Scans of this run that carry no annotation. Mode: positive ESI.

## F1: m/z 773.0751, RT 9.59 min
[447.2978] 100
[505.3405] 99
[389.2552] 93
[563.3843] 76
[117.0920] 76
[621.4257] 74
[679.4669] 58
[737.5096] 54
[175.1344] 52
[233.1784] 42
[157.1062] 36
[115.0760] 34
[331.2135] 32
[186.1266] 29
[313.2026] 25
[157.1223] 25
[448.3052] 24
[445.2845] 23
[371.2438] 22
[622.4324] 21
[564.3852] 21
[503.3269] 20
[506.3433] 20
[561.3691] 20
[680.4680] 18
[619.4143] 16
[99.0810] 15
[738.5161] 15
[387.2404] 15
[390.2599] 15
[215.1490] 14
[677.4523] 11
[735.4915] 11
[487.3322] 11
[329.1985] 11
[291.2220] 9

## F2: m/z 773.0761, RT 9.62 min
[447.2986] 100
[389.2562] 86
[117.0919] 86
[505.3398] 86
[563.3830] 73
[621.4249] 71
[175.1349] 58
[679.4687] 53
[115.0755] 46
[737.5104] 44
[771.5237] 36
[233.1783] 35
[503.3251] 32
[313.2030] 31
[331.2122] 30
[157.1052] 30
[445.2809] 30
[157.1251] 27
[186.1263] 27
[387.2395] 25
[561.3677] 24
[622.4254] 23
[564.3852] 23
[506.3432] 23
[99.0810] 23
[619.4118] 21
[680.4702] 20
[390.2589] 17
[371.2457] 16
[677.4447] 15
[429.2886] 14
[738.5143] 14
[329.1979] 13
[185.1189] 12
[87.0439] 12
[448.3012] 11

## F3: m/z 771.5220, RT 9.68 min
[771.5231] 100
[447.2978] 19
[389.2548] 18
[505.3400] 16
[115.0752] 15
[117.0912] 14
[175.1349] 14
[563.3833] 12
[621.4268] 11
[737.5087] 10
[679.4703] 9
[387.2400] 7
[233.1744] 7
[331.2151] 7
[619.4149] 6
[186.1260] 6
[99.0797] 6
[445.2834] 5
[313.2025] 5
[503.3298] 5
[561.3648] 5
[622.4349] 4
[680.4734] 4
[371.2429] 4
[157.1236] 4
[448.2990] 3
[157.1072] 3
[255.1604] 3
[677.4508] 3
[329.1976] 3
[564.3863] 3
[748.5227] 3
[738.5093] 3
[231.1650] 2
[506.3461] 2
[311.1931] 2

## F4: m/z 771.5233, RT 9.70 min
[771.5236] 100
[117.0924] 11
[447.2964] 10
[505.3375] 9
[679.4697] 8
[389.2519] 8
[563.3832] 8
[115.0752] 7
[175.1342] 7
[387.2385] 6
[621.4201] 6
[445.2845] 5
[737.5106] 5
[503.3260] 5
[99.0815] 4
[157.1052] 4
[329.1967] 3
[677.4487] 3
[156.0988] 3
[186.1255] 3
[233.1784] 2
[108.0871] 2
[619.4079] 2
[564.3936] 2
[561.3624] 2
[215.1578] 2
[97.0644] 2
[738.5150] 2
[749.0141] 2
[59.0490] 2
[506.3370] 2
[680.4690] 2
[748.5190] 2
[331.2102] 2
[200.1250] 2
[313.2111] 2

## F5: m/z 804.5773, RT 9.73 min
[563.3813] 100
[447.2970] 96
[117.0912] 86
[389.2559] 83
[505.3415] 82
[175.1348] 80
[737.5087] 69
[621.4265] 67
[186.1259] 55
[679.4675] 54
[795.5544] 46
[233.1782] 43
[738.5131] 36
[157.1071] 34
[622.4286] 33
[313.2003] 32
[745.1841] 31
[680.4662] 30
[564.3860] 30
[448.2991] 29
[331.2154] 26
[745.5177] 26
[115.0762] 23
[99.0799] 23
[796.5602] 21
[506.3447] 19
[371.2459] 19
[291.2193] 19
[561.3680] 19
[390.2565] 18
[503.3244] 16
[137.1078] 16
[744.8549] 16
[677.4485] 15
[735.5128] 15
[802.8940] 15

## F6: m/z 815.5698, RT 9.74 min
[815.5678] 100
[389.2540] 2
[117.0924] 2
[505.3358] 2
[447.2978] 2
[175.1344] 1
[563.3832] 1
[737.5148] 1
[621.4276] 1
[679.4714] 1
[233.1802] 1
[795.5485] 1
[157.1241] 1
[186.1267] 1
[215.1525] 1
[157.1057] 1
[331.2209] 1
[622.4275] 1
[337.1073] 1
[680.4698] 1
[371.2435] 1
[564.3864] 1
[796.5632] 1
[738.4924] 1
[545.3743] 1

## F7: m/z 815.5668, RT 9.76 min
[815.5674] 100
[447.2985] 2
[621.4259] 2
[505.3398] 2
[389.2573] 2
[679.4683] 1
[563.3828] 1
[117.0919] 1
[175.1349] 1
[737.5059] 1
[795.5517] 1
[186.1266] 1
[337.1085] 1
[622.4268] 1
[561.3690] 1
[680.4741] 1
[157.1257] 1
[331.2161] 1
[215.1463] 1
[796.5665] 1

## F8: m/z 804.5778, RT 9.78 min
[447.2981] 100
[505.3405] 92
[389.2563] 84
[563.3822] 83
[117.0922] 78
[621.4246] 72
[175.1346] 60
[679.4634] 52
[737.5087] 48
[233.1770] 44
[157.1056] 43
[795.5503] 42
[115.0763] 38
[186.1268] 36
[157.1227] 31
[564.3865] 25
[622.4272] 24
[331.2150] 23
[680.4708] 23
[99.0812] 23
[506.3445] 23
[448.2990] 23
[445.2825] 22
[738.5124] 22
[561.3670] 22
[215.1479] 20
[503.3236] 19
[619.4099] 18
[313.2021] 17
[796.5564] 15
[677.4520] 14
[387.2409] 14
[390.2583] 13
[371.2460] 12
[255.1608] 12
[429.2861] 11

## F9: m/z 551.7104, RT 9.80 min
[551.7105] 100
[174.0738] 6
[175.0735] 5
[249.0399] 5
[232.1199] 4
[204.0903] 4
[249.0680] 4
[203.0923] 4
[251.0649] 4
[307.1218] 4
[365.1472] 3
[367.1432] 3
[481.2358] 3
[550.0232] 3
[296.2691] 3
[305.0901] 3
[423.1928] 3
[289.1026] 2
[282.2820] 2
[233.1147] 2
[209.0428] 2

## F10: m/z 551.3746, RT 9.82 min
[551.3759] 100
[174.0719] 9
[203.0941] 9
[232.1158] 8
[249.0676] 8
[233.1157] 5
[175.0712] 5
[204.0916] 5
[247.0495] 4
[251.0616] 4
[365.1522] 4
[447.2931] 4
[176.0725] 3
[389.2597] 3
[209.0361] 3
[539.2730] 3
[155.0817] 3
[549.3876] 3
[423.1898] 2
[505.3266] 2
[99.0832] 2

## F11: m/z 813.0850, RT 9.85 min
[621.4282] 100
[563.3783] 82
[505.3380] 82
[389.2592] 77
[447.2954] 76
[117.0919] 72
[337.1071] 71
[175.1347] 70
[186.1261] 55
[157.1061] 52
[679.4705] 47
[737.5113] 46
[738.5145] 43
[99.0801] 41
[233.1777] 39
[795.5494] 39
[115.0763] 35
[622.4324] 30
[215.1452] 30
[390.2567] 28
[331.2211] 27
[506.3452] 26
[735.5035] 26
[813.0813] 24
[564.3754] 23
[503.3226] 22
[445.2829] 22
[313.2029] 21
[185.1173] 20
[244.1718] 19
[561.3617] 18
[338.1150] 17
[137.1103] 17

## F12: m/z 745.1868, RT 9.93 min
[745.1823] 100
[438.2905] 6
[664.0388] 5
[337.1109] 4
[175.1355] 4
[496.3324] 4
[737.5024] 4
[409.2670] 4
[190.9023] 3
[117.0907] 3
[741.9987] 3
[429.2967] 3
[583.3903] 3
[738.5053] 3

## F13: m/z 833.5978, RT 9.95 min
[447.2988] 100
[389.2549] 83
[563.3807] 79
[505.3379] 78
[679.4690] 76
[117.0923] 76
[621.4269] 67
[175.1358] 58
[737.5063] 57
[233.1778] 48
[186.1277] 38
[622.4257] 34
[157.1033] 34
[795.5538] 33
[564.3850] 30
[680.4730] 30
[99.0810] 27
[157.1255] 27
[115.0756] 25
[331.2132] 24
[561.3657] 24
[445.2849] 23
[215.1475] 23
[619.4095] 22
[738.5144] 22
[735.4896] 21
[796.5493] 20
[503.3228] 19
[429.2873] 17
[387.2388] 17
[506.3396] 16
[677.4460] 16
[108.0862] 16
[487.3269] 15
[448.2957] 15
[177.1240] 15

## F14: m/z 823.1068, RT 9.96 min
[117.0917] 100
[108.0860] 98
[175.1347] 86
[157.1227] 47
[115.0764] 44
[137.1071] 38
[99.0804] 35
[233.1771] 29
[87.0436] 25
[166.1297] 19
[425.3132] 19
[291.2245] 17
[367.2736] 12
[118.0933] 11
[176.1382] 10
[195.1521] 9
[483.3564] 9
[159.1368] 9
[231.1599] 9
[101.0952] 8
[234.1814] 8
[309.2335] 8
[135.1047] 7
[251.1865] 6
[173.1199] 6
[177.1216] 5
[59.0497] 5
[204.1577] 5
[79.0619] 5
[349.2597] 4
[175.0606] 4

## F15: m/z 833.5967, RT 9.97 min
[447.2970] 100
[117.0911] 97
[563.3814] 91
[505.3415] 91
[389.2560] 85
[621.4230] 68
[679.4709] 67
[175.1351] 64
[737.5099] 54
[115.0760] 52
[233.1789] 47
[186.1270] 44
[157.1213] 41
[157.1066] 38
[795.5510] 37
[738.5177] 32
[331.2143] 32
[445.2836] 29
[503.3253] 29
[680.4692] 28
[215.1469] 28
[796.5535] 23
[561.3645] 23
[506.3422] 23
[448.3022] 22
[564.3844] 22
[99.0808] 22
[622.4271] 21
[313.2044] 21
[387.2399] 18
[619.4102] 17
[735.4901] 16
[677.4499] 16
[429.2815] 15
[371.2418] 15
[390.2564] 14

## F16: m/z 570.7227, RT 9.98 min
[570.7222] 100
[174.0749] 6
[232.1148] 5
[203.0945] 4
[249.0676] 3
[261.1400] 3
[155.0807] 3
[209.0321] 3
[251.0642] 3
[365.1479] 2
[389.2582] 2
[447.2922] 2
[307.1117] 2
[290.1576] 2
[117.0943] 2
[539.2856] 2
[337.1086] 2
[505.3365] 2
[481.2341] 2
[233.1151] 2
[234.1149] 1
[154.0579] 1
[483.2255] 1
[564.3892] 1
[347.1468] 1
[503.3322] 1

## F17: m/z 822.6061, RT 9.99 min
[117.0919] 100
[175.1352] 90
[108.0856] 82
[233.1778] 60
[115.0768] 57
[157.1239] 46
[137.1080] 39
[99.0815] 26
[166.1290] 26
[87.0438] 24
[204.1541] 20
[425.3165] 14
[309.2296] 13
[367.2752] 12
[195.1520] 11
[159.1380] 10
[234.1827] 8
[291.2231] 8
[101.0951] 8
[251.1863] 8
[337.1059] 8
[118.0938] 7
[79.0647] 7
[541.4012] 7
[176.1405] 7
[483.3611] 7
[231.1619] 7
[173.1214] 6
[158.1281] 6
[100.0851] 6
[215.1638] 6
[407.3023] 5
[349.2636] 5
[116.0788] 4
[97.0652] 4
[59.0509] 4

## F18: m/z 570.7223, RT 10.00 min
[570.7234] 100
[174.0736] 8
[232.1158] 4
[203.0927] 4
[249.0598] 3
[261.1376] 3
[204.0948] 2
[175.0728] 2
[447.2912] 2
[505.3411] 2
[233.1137] 2
[307.1089] 2
[423.1964] 1
[365.1490] 1
[117.0935] 1
[409.2743] 1
[563.3790] 1
[155.0815] 1
[389.2567] 1
[506.3510] 1
[209.0290] 1
[290.1626] 1
[539.2645] 1
[309.1022] 1
[247.0546] 1
[251.0691] 1
[541.2666] 1
[265.0569] 1
[289.0921] 1

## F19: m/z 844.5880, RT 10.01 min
[844.5880] 100
[679.4630] 2
[117.0922] 2
[505.3407] 2
[157.1054] 2
[563.3779] 2
[389.2567] 2
[447.2970] 2
[737.5132] 1
[175.1355] 1
[621.4241] 1
[233.1742] 1
[186.1263] 1
[795.5630] 1
[680.4717] 1
[115.0753] 1
[313.2034] 1
[738.5103] 1
[331.2220] 1
[564.3823] 1
[622.4274] 1
[561.3701] 1
[337.1078] 1
[506.3441] 1
[842.5704] 1
[796.5490] 1

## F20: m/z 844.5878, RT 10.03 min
[844.5882] 100
[117.0916] 2
[621.4252] 2
[505.3392] 2
[447.2966] 2
[679.4658] 1
[186.1262] 1
[389.2547] 1
[175.1357] 1
[563.3853] 1
[737.5123] 1
[233.1761] 1
[795.5424] 1
[796.5651] 1
[337.1071] 1
[157.1247] 1
[206.1438] 1
[331.2099] 1
[564.3819] 1
[115.0728] 1
[842.5804] 1
[99.0800] 1
[622.4229] 1
[680.4567] 1
[244.1662] 1
[619.4182] 1

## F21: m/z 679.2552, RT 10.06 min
[365.1411] 100
[337.1085] 44
[366.1459] 21
[338.1116] 7
[677.4093] 5
[367.1444] 3

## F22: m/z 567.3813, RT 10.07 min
[282.2851] 100
[232.1186] 89
[389.2600] 74
[310.3167] 70
[174.0712] 67
[539.2751] 58
[447.2991] 54
[261.1392] 53
[505.3361] 52
[311.3169] 50
[204.0924] 45
[565.3455] 44
[155.0811] 38
[203.0957] 37
[175.1309] 36
[249.0690] 35
[307.1100] 35
[283.2838] 34
[380.2486] 33
[423.1928] 33
[309.1156] 32
[409.2667] 31
[438.2896] 31

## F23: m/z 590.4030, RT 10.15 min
[590.4042] 100
[588.7225] 2
[389.2568] 2
[563.3803] 2
[174.0727] 1
[232.1132] 1
[505.3346] 1
[447.2989] 1
[313.2030] 1
[203.0956] 1
[157.1254] 1
[423.1927] 1
[59.0490] 1
[365.1567] 1
[438.2921] 1
[233.1112] 1
[366.1505] 1

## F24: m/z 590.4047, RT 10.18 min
[590.4035] 100
[262.1355] 2
[232.1166] 2
[249.0603] 2
[233.1140] 2
[389.2539] 2
[175.0727] 2
[155.0784] 2
[117.0931] 1
[447.2948] 1
[365.1467] 1
[505.3376] 1
[481.2353] 1
[204.0927] 1
[203.0937] 1
[174.0704] 1
[409.7755] 1
[380.2586] 1
[331.2149] 1
[409.2684] 1
[467.3090] 1
[307.1015] 1
[563.3873] 1
[539.2787] 1
[175.1323] 1

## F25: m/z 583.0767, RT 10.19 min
[447.2979] 100
[409.2711] 98
[389.2569] 90
[380.2498] 74
[438.2891] 73
[505.3402] 67
[467.3129] 54
[117.0920] 54
[438.7932] 53
[371.2444] 44
[331.2149] 42
[496.3364] 41
[563.3802] 40
[409.7697] 40
[380.7542] 34
[186.1269] 34
[351.2303] 31
[313.2010] 30
[525.3531] 30
[175.1349] 29
[115.0763] 28
[429.2855] 26
[445.2794] 24
[467.8130] 24
[554.3715] 23
[174.0730] 21
[506.3421] 21
[387.2403] 20
[342.2229] 20
[487.3215] 19
[448.3022] 19
[458.3087] 18
[322.2064] 18
[525.8518] 17
[503.3216] 17
[561.3645] 17

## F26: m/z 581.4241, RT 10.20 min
[447.2979] 100
[389.2545] 86
[438.2933] 80
[409.2694] 75
[380.2500] 63
[505.3405] 59
[467.3123] 55
[117.0906] 49
[496.3324] 44
[313.2031] 42
[351.2257] 39
[175.1349] 35
[563.3801] 35
[186.1250] 28
[467.8134] 27
[438.7957] 27
[579.3535] 27
[331.2102] 26
[233.1796] 25
[371.2444] 25
[380.7497] 25
[408.2626] 25
[409.7711] 25
[445.2812] 24
[496.8387] 23
[387.2357] 23
[525.3568] 22
[115.0757] 22
[437.2820] 21
[322.2115] 20
[554.3713] 20
[503.3227] 19
[524.3480] 19
[448.2997] 18
[439.2936] 17
[390.2636] 17

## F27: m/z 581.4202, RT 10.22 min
[389.2553] 100
[380.2489] 96
[447.2966] 85
[467.3119] 78
[438.2908] 77
[409.2726] 69
[505.3395] 67
[351.2279] 48
[117.0906] 48
[496.3337] 46
[313.1996] 35
[175.1339] 33
[467.8169] 31
[331.2143] 31
[525.3540] 31
[448.2982] 31
[380.7498] 30
[429.2880] 29
[445.2797] 28
[409.7743] 28
[371.2466] 27
[563.3802] 25
[115.0763] 24
[579.3566] 22
[506.3442] 22
[233.1763] 21
[438.7966] 21
[186.1261] 20
[390.2572] 20
[503.3218] 20
[525.8521] 19
[496.8344] 18
[342.2238] 18
[351.7318] 17
[466.3072] 17
[400.2699] 16

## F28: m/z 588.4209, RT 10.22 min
[203.0929] 100
[174.0730] 75
[155.0798] 58
[232.1167] 50
[447.2970] 50
[505.3359] 36
[558.0193] 31
[249.0673] 29
[389.2483] 27
[233.1110] 25
[175.0737] 24
[438.2951] 24
[563.3749] 24
[261.1367] 21
[154.0564] 18
[204.0917] 16
[251.0567] 16
[481.2303] 15
[409.2755] 15
[564.3796] 14
[313.1998] 13
[371.2476] 13
[253.0592] 12
[328.1874] 12
[247.0484] 12

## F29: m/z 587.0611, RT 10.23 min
[232.1169] 100
[203.0939] 60
[249.0664] 52
[447.2943] 48
[117.0911] 46
[155.0786] 44
[389.2546] 43
[174.0727] 40
[261.1360] 39
[505.3438] 34
[262.1337] 32
[410.2750] 31
[331.2073] 31
[558.0208] 30
[438.2963] 29
[390.2567] 27
[467.3087] 26
[496.8352] 26
[175.0721] 26
[409.2765] 26
[563.3802] 26
[313.2037] 25
[439.3161] 25
[380.7595] 24
[99.0802] 23
[380.2534] 22
[365.1486] 22
[251.0573] 22
[307.1138] 21
[539.2684] 21
[468.3130] 21
[496.3294] 20

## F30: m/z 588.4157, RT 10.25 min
[174.0740] 100
[232.1168] 59
[175.0718] 56
[389.2587] 56
[233.1172] 49
[203.0941] 45
[117.0938] 43
[249.0664] 37
[539.2798] 36
[467.3022] 35
[563.3860] 35
[447.3007] 31
[204.0937] 31
[209.0345] 29
[558.0242] 28
[155.0792] 28
[307.1098] 28
[481.2433] 27
[505.3356] 26
[380.2427] 22
[496.3262] 20
[351.2238] 20
[448.2989] 19
[390.2505] 19
[445.2689] 18
[409.7767] 18

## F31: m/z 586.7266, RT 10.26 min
[447.2967] 100
[174.0745] 73
[389.2564] 71
[232.1139] 60
[409.2709] 57
[409.7733] 48
[155.0789] 47
[203.0931] 45
[438.2892] 37
[175.0703] 36
[448.2983] 34
[117.0906] 34
[439.2894] 34
[438.7955] 33
[249.0636] 33
[261.1384] 31
[505.3313] 30
[558.0212] 30
[380.2462] 29
[204.0926] 29
[539.2700] 28
[331.2121] 25
[390.2546] 25
[564.3910] 25
[115.0757] 25
[381.2542] 24
[497.3383] 24
[410.2815] 24
[365.1511] 23
[563.3811] 23
[554.3781] 22
[525.8607] 21
[467.3193] 20

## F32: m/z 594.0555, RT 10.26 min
[590.7372] 100
[591.0727] 58
[590.4047] 39
[591.4051] 17
[591.7453] 5
[590.0601] 4
[249.0654] 4
[563.3840] 4
[447.3018] 3
[174.0766] 3
[365.1469] 3
[247.0534] 3
[592.0706] 3
[203.0951] 3
[505.3371] 2
[590.8647] 2
[87.0442] 2
[310.3158] 2
[251.0532] 2

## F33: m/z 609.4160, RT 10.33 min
[609.4170] 100
[117.0903] 4
[174.0760] 4
[203.0943] 4
[232.1141] 3
[389.2543] 3
[99.0818] 2
[365.1460] 2
[175.1334] 2
[563.3792] 2
[467.3060] 2
[438.2858] 2
[115.0747] 1
[249.0668] 1
[108.0850] 1
[290.1606] 1

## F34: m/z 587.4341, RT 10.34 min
[117.0923] 100
[175.1341] 71
[99.0806] 59
[87.0436] 42
[115.0761] 39
[233.1769] 38
[174.0733] 26
[558.0267] 23
[203.0949] 17
[79.0610] 17
[101.0955] 17
[108.0874] 15
[157.1069] 15
[557.9572] 15
[204.0913] 13
[563.3713] 13

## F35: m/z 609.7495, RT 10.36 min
[609.7510] 100
[203.0950] 3
[447.2968] 2
[563.3822] 2
[505.3362] 2
[409.2719] 1
[467.3101] 1
[233.1791] 1
[365.1505] 1
[233.1171] 1
[389.2599] 1
[438.2875] 1
[117.0931] 1
[174.0723] 1
[232.1146] 1
[371.2395] 1
[380.2478] 1
[155.0801] 1
[525.3466] 1
[175.0746] 1
[249.0645] 1
[496.8372] 1
[313.2001] 1
[448.3066] 1
[157.1053] 1
[438.7984] 1

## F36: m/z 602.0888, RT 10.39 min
[447.2960] 100
[438.2917] 100
[409.2699] 92
[380.2496] 89
[389.2541] 86
[467.3124] 84
[351.2271] 58
[117.0913] 57
[438.7946] 54
[505.3383] 54
[496.3373] 48
[409.7732] 48
[175.1334] 46
[313.2021] 46
[563.3776] 44
[525.3506] 44
[503.3259] 37
[467.8173] 37
[380.7538] 33
[371.2430] 33
[115.0758] 33
[496.8372] 31
[387.2403] 30
[408.2649] 30
[448.3019] 28
[331.2132] 27
[342.2237] 27
[186.1278] 25
[445.2847] 25
[554.3778] 24
[545.3709] 23
[429.2856] 22
[561.3646] 21
[574.3945] 21
[410.2717] 20
[466.3009] 20

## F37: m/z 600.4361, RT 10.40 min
[447.2957] 100
[438.2923] 96
[389.2533] 85
[409.2695] 77
[467.3133] 66
[380.2500] 61
[505.3387] 59
[496.3351] 49
[467.8158] 41
[117.0915] 41
[351.2314] 41
[313.2014] 38
[496.8293] 37
[409.7722] 34
[445.2815] 32
[563.3837] 32
[371.2453] 31
[554.3760] 30
[157.1044] 29
[503.3292] 29
[331.2127] 28
[438.7963] 27
[380.7526] 26
[186.1259] 25
[448.2979] 25
[115.0749] 24
[233.1765] 24
[525.3533] 24
[175.1328] 22
[342.2267] 21
[506.3409] 20
[379.2408] 19
[458.3053] 19
[387.2419] 19
[553.3670] 19
[439.2961] 19

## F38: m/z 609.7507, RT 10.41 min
[609.7508] 100
[447.2956] 2
[117.0919] 2
[438.2893] 1
[563.3777] 1
[203.0909] 1
[233.1115] 1
[389.2513] 1
[175.0709] 1
[505.3398] 1
[331.2097] 1
[174.0697] 1
[175.1332] 1
[204.0914] 1
[249.0661] 1
[380.2491] 1
[232.1130] 1
[467.8136] 1
[99.0810] 1
[313.1976] 1
[608.0633] 1
[467.3242] 1

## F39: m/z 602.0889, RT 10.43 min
[447.2967] 100
[409.2693] 84
[389.2538] 82
[438.2907] 76
[467.3115] 73
[380.2502] 68
[505.3383] 56
[496.3308] 55
[438.7929] 44
[117.0913] 42
[351.2280] 41
[563.3832] 36
[313.2004] 36
[409.7721] 36
[331.2139] 33
[525.3559] 33
[467.8139] 33
[175.1339] 32
[342.2229] 31
[371.2424] 28
[380.7497] 28
[186.1273] 26
[448.2977] 22
[115.0749] 21
[506.3427] 21
[429.2900] 21
[390.2605] 20
[157.1051] 20
[525.8559] 19
[233.1766] 19
[387.2364] 19
[445.2799] 18
[496.8341] 17
[554.3780] 17
[487.3297] 17
[516.3502] 15

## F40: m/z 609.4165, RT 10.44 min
[609.4159] 100
[203.0945] 2
[505.3390] 2
[389.2545] 1
[232.1147] 1
[563.3789] 1
[249.0657] 1
[409.2676] 1
[447.2943] 1
[174.0746] 1
[467.3130] 1
[261.1367] 1
[204.0934] 1
[117.0925] 1
[175.0708] 1
[115.0740] 1
[313.2026] 1
[539.2645] 1
[155.0797] 1
[99.0822] 1
[175.1329] 1
[506.3411] 1
[351.2295] 1
[233.1154] 1
[371.2429] 1
[157.1238] 1
[496.3283] 1
[365.1444] 1
[597.3097] 1
[247.0492] 1
[390.2589] 1

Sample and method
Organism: Homo sapiens
Acquired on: maXis
Preparation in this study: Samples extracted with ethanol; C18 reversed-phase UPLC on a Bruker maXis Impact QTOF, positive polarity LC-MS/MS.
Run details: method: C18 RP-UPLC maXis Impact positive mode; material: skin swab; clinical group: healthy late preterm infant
